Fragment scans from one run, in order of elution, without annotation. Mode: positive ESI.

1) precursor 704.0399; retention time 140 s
strong (>30%): 644.0103
medium (5-30%): 602.0203 645.0137
weak (<5%): 244.1643

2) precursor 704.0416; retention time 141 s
strong (>30%): 644.0128
medium (5-30%): 84.9607 602.0239 645.0102 646.0057

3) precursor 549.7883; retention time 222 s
strong (>30%): 110.0710 159.0918
medium (5-30%): 165.0779 169.0766 170.0586 175.1183 216.1013 251.1279 271.1768 288.1317 296.1519 306.1215 324.1447 549.7859

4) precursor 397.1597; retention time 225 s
strong (>30%): 397.1597
medium (5-30%): 361.1780
weak (<5%): 232.1693

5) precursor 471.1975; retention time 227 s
strong (>30%): 471.1962
medium (5-30%): 435.2194
weak (<5%): 108.0453 156.0084 156.0770 285.1311 311.0813 318.0612 353.0912 436.2188 469.2770

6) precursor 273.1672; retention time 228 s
strong (>30%): 273.1659
medium (5-30%): 271.1505
weak (<5%): 84.9577 176.0359

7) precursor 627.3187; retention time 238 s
strong (>30%): 624.0322 627.3195
medium (5-30%): 542.0103 625.0359
weak (<5%): 478.9840 560.0206 569.3127 623.0319

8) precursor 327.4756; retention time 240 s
strong (>30%): 110.0723 130.0652 188.1628
medium (5-30%): 133.0899 170.1557 215.1125

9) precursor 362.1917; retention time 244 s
strong (>30%): 362.1923
medium (5-30%): 133.0868 227.0627 251.0765

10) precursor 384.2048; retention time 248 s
strong (>30%): 384.2039
medium (5-30%): 382.2001
weak (<5%): 382.2602

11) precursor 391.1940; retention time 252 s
strong (>30%): 178.1199 205.1306 206.1340
medium (5-30%): 127.0389 133.0863 179.1219 207.1379
weak (<5%): 224.1481

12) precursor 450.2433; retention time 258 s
strong (>30%): 450.2430
weak (<5%): 89.0591 133.0838 144.0771 221.1338 226.9374 288.2075 304.1886 447.2401 447.7327

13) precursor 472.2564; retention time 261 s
strong (>30%): 472.2564
weak (<5%): 80.9488 89.0607 133.0856 161.0609 177.1115 196.0845 218.0978 233.0670 262.1270 290.2145 469.2468 469.7448 470.2408

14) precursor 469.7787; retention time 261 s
strong (>30%): 133.0861 144.0757 177.1122 344.1719 447.2397

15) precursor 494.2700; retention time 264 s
strong (>30%): 494.2707
medium (5-30%): 491.1609 492.2974
weak (<5%): 89.0612 133.0841 177.1105 277.0941 300.1935 332.2222 491.2616 491.7657 492.1732

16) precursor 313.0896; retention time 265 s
strong (>30%): 108.0441 156.0110 156.0765
medium (5-30%): 92.0493 154.0613 155.0689 157.0781 173.0575 218.0219 245.1037 311.0789
weak (<5%): 230.0804

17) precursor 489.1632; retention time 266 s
strong (>30%): 489.1638
medium (5-30%): 355.0459 453.1824
weak (<5%): 89.0594 140.0695 385.0438 454.1874 455.1923 486.2453

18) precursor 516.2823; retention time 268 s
strong (>30%): 516.2817
medium (5-30%): 513.2884
weak (<5%): 89.0607

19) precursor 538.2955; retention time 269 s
strong (>30%): 538.2958
weak (<5%): 89.0604 133.0854 135.0797 144.0788 177.0347 177.1132 209.1148 210.1194 535.2811 535.7770 536.3068

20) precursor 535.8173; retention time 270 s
strong (>30%): 89.0587 534.2641

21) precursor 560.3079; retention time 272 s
strong (>30%): 560.3079
weak (<5%): 89.0609 387.2071 442.9210

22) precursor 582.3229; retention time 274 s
strong (>30%): 582.3217
weak (<5%): 133.0854 579.3139

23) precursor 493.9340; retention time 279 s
strong (>30%): 492.2954
medium (5-30%): 346.2374 491.2491 493.9322

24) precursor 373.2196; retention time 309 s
strong (>30%): 373.2181
medium (5-30%): 267.4737 270.4745 290.4795 297.4891

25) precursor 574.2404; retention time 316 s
strong (>30%): 454.2930
medium (5-30%): 194.8783 455.2975 456.2938 458.2694 476.2733
weak (<5%): 193.9188

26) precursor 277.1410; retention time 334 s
strong (>30%): 201.0459 219.0562
medium (5-30%): 173.0509 202.0476 277.1414
weak (<5%): 84.9594 183.0360 220.0595

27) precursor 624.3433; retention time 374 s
strong (>30%): 622.0286
medium (5-30%): 540.0056
weak (<5%): 477.9884 558.0167

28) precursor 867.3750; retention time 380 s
strong (>30%): 453.1678
medium (5-30%): 437.1944 454.1703 455.1693

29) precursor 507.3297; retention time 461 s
strong (>30%): 507.3300
medium (5-30%): 505.3418
weak (<5%): 403.2497

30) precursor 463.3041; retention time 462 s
strong (>30%): 165.0907 463.3028
medium (5-30%): 345.2362
weak (<5%): 129.0545

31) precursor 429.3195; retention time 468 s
strong (>30%): 429.3192
medium (5-30%): 245.2305 311.2943
weak (<5%): 187.0567 337.2104 343.2205 355.2119

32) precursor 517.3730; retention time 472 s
strong (>30%): 517.3716
medium (5-30%): 187.1469 315.1894 343.2238

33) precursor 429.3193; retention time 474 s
strong (>30%): 429.3204
medium (5-30%): 311.2929
weak (<5%): 312.3093 383.2232 427.2163

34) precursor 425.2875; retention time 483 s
strong (>30%): 365.1941 425.2878
medium (5-30%): 281.1371 309.1267 311.2963
weak (<5%): 331.2224 366.1930

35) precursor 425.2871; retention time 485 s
strong (>30%): 425.2874
medium (5-30%): 237.1168 281.1359 311.2902 337.2056 339.2203 355.2166 365.1932

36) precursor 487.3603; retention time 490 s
strong (>30%): 375.1720 487.3601
medium (5-30%): 263.0454 319.1090 320.1156 376.1734
weak (<5%): 80.9482 123.0421 313.2023 377.1788 485.3334

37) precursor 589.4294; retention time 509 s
strong (>30%): 587.5490 589.4280
weak (<5%): 198.8614 519.2670

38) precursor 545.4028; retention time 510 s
strong (>30%): 545.4031

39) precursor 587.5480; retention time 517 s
strong (>30%): 587.5500
medium (5-30%): 200.9483

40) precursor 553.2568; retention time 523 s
strong (>30%): 550.6277 551.6324 553.2548
medium (5-30%): 419.1790
weak (<5%): 298.3492

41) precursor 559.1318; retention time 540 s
strong (>30%): 559.1306
weak (<5%): 123.0426 184.8865 271.1169 300.0536 301.0566 357.0707

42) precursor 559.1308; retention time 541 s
strong (>30%): 559.1295
medium (5-30%): 301.2158
weak (<5%): 184.8908 223.0678 225.0476 557.4348

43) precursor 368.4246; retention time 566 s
strong (>30%): 368.4271
medium (5-30%): 123.0394 184.8887 311.1935

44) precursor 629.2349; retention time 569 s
strong (>30%): 331.1028 343.1012
medium (5-30%): 332.1052 344.1077 629.2362

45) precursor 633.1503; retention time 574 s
strong (>30%): 633.1486
weak (<5%): 124.0478 223.0608 225.0475 268.0045 300.0633 301.0562 355.0706 356.0714 357.0682 358.0609 360.0310 373.1011 631.4581

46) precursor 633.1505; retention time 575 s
strong (>30%): 633.1503
weak (<5%): 140.0644 223.0611 224.0682 225.0582 227.0206 285.0076 286.0137 299.0624 311.2935 331.1006 332.1062 355.0664 357.0684

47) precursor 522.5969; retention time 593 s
strong (>30%): 522.5999
weak (<5%): 184.8911 190.9046 270.3172 293.1727 298.3466 481.2876

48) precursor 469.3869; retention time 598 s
strong (>30%): 469.3869
medium (5-30%): 162.9073 184.8861 209.0803 284.8175 466.5365 467.5364
weak (<5%): 467.3023

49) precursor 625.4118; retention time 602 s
strong (>30%): 622.0291
medium (5-30%): 477.9898 540.0062 623.0319
weak (<5%): 558.0179

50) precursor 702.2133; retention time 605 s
strong (>30%): 223.0647 299.0607 355.0695 356.0719 359.0298
medium (5-30%): 224.0648 225.0418 281.0518 285.0094 341.0189 357.0667 360.0289 371.1014 429.0898

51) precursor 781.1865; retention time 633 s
strong (>30%): 781.1887
medium (5-30%): 355.0701 357.0663
weak (<5%): 223.0641 281.0530 299.0633 301.0658 356.0696 358.0717 359.0283 361.0350 371.1014 373.0947 429.0821

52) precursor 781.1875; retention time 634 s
strong (>30%): 781.1880
medium (5-30%): 355.0718 356.0707 357.0682
weak (<5%): 224.0638 285.0116 299.0600 342.0195 358.0687 359.0215 360.0283 371.1004 373.0981 431.0825

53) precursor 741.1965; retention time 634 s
strong (>30%): 281.0532 299.0621 359.0280
medium (5-30%): 147.0636 149.0452 221.0847 225.0412 239.0950 285.0080 300.0616 341.0192 355.0724 360.0297 415.0346

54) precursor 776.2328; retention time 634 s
strong (>30%): 223.0641 299.0611 355.0699 356.0720 359.0302
medium (5-30%): 281.0510 285.0098 297.0826 300.0602 357.0696 360.0255 371.1013 372.0976 429.0886

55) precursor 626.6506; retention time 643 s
strong (>30%): 623.0331 624.0338
medium (5-30%): 190.9013 414.9801 477.9970 540.0070 541.0102 622.0266
weak (<5%): 123.0402 393.9718 478.9935 542.0066 559.0290 625.0436

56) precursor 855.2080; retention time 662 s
strong (>30%): 855.2048
medium (5-30%): 223.0659 285.0097 299.0652 341.0170 355.0697 356.0703 357.0685 358.0678 359.0253 371.1036 372.1020 373.1009 430.0905

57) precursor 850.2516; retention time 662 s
strong (>30%): 355.0707 356.0706
medium (5-30%): 223.0641 225.0408 281.0517 285.0092 297.0840 299.0645 357.0676 359.0307 360.0271 371.1005 429.0886 431.0819

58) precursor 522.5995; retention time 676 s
strong (>30%): 522.5965
medium (5-30%): 123.0425 173.0128 190.9004 193.0833 223.0948 293.1325 321.1687 519.3524

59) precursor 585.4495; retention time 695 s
strong (>30%): 585.4497
medium (5-30%): 80.9478 123.0394 209.0799 237.1125 583.4051
weak (<5%): 181.0828 184.9871 197.0758 235.1294 321.1731 409.2233 529.3892 530.3898

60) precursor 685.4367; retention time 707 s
strong (>30%): 685.4368
medium (5-30%): 123.0425 181.0839 191.0336 209.0766 211.0952 223.0963 237.1097 253.1048 255.1233 339.1468 439.2263 683.4390 683.5343

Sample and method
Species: Homo sapiens
Instrument: maXis
Preparation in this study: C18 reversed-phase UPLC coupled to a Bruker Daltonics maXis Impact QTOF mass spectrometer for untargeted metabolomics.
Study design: Untargeted metabolomics of human fecal and plasma samples, a subset of two larger datasets, matched between the two sample types.
Method: C18 RP-UPLC, Bruker maXis Impact
Data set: ONR Fecal match - ONR Plasma match
